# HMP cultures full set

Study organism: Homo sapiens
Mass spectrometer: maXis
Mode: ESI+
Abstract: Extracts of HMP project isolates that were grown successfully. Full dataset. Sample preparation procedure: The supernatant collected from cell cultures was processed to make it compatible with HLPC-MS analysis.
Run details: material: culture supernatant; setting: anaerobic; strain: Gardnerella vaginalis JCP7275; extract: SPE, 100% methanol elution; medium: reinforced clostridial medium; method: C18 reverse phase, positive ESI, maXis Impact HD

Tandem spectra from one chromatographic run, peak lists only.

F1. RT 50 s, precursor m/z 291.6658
m/z 84.0456;53, 85.0277;28, 86.0952;45, 129.1027;100, 131.0826;28, 209.0902;24, 215.1420;27, 219.1289;26, 260.1511;67, 283.1553;27.

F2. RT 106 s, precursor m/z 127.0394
m/z 84.9498;16, 84.9590;19, 85.0635;6, 97.0333;7, 98.9048;5, 108.0429;7, 109.0286;21, 110.9790;8, 120.9817;12, 127.0373;100.

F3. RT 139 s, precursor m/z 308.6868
m/z 86.0980;28, 110.0696;33, 120.0770;26, 129.1039;22, 136.0748;51, 143.1195;100, 155.0829;22, 156.0756;22, 178.0705;25, 307.1602;22.

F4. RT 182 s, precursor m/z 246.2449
m/z 88.0738;21, 98.0630;11, 112.0269;13, 120.0809;25, 121.0862;10, 121.0985;9, 140.0048;12, 190.0478;12, 208.9104;17, 246.2461;100.

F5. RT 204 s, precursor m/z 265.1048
m/z 126.0537;9, 154.0820;9, 215.1342;9, 224.1284;9, 232.1168;8, 242.1478;8, 243.1420;8, 245.1556;8, 251.1393;9, 265.1025;100.

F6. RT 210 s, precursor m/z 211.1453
m/z 86.0956;14, 90.9509;7, 114.0933;17, 115.0941;6, 138.1148;7, 155.0759;8, 170.9118;5, 183.1488;22, 195.0968;17, 211.1463;100.

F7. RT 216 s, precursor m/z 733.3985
m/z 171.0811;2, 216.1313;1, 217.1383;2, 459.9890;1, 477.6649;1, 540.2925;1, 545.2977;2, 561.1528;1, 729.4450;2, 733.3967;100.

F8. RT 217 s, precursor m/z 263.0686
m/z 86.0606;5, 86.0978;5, 98.9739;6, 163.0762;6, 183.0020;7, 188.0388;8, 218.1047;6, 250.0200;6, 259.1225;5, 263.0673;100.

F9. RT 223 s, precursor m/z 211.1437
m/z 86.0976;12, 87.1021;7, 98.0592;8, 111.0785;7, 121.0349;7, 131.9250;9, 146.0334;7, 151.0760;9, 169.0795;8, 211.1462;100.

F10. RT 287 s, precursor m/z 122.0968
m/z 105.0703;100, 122.0935;39.

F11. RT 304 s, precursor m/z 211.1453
m/z 98.0625;14, 112.0240;8, 114.0908;11, 138.1186;12, 138.1327;14, 152.1468;18, 154.0728;9, 159.0872;12, 177.1620;8, 211.1466;100.

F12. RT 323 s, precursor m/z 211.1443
m/z 84.9607;8, 153.0886;8, 154.0952;8, 162.0090;8, 166.0412;8, 170.9541;8, 183.1540;18, 185.1643;8, 191.0416;17, 211.1464;100.
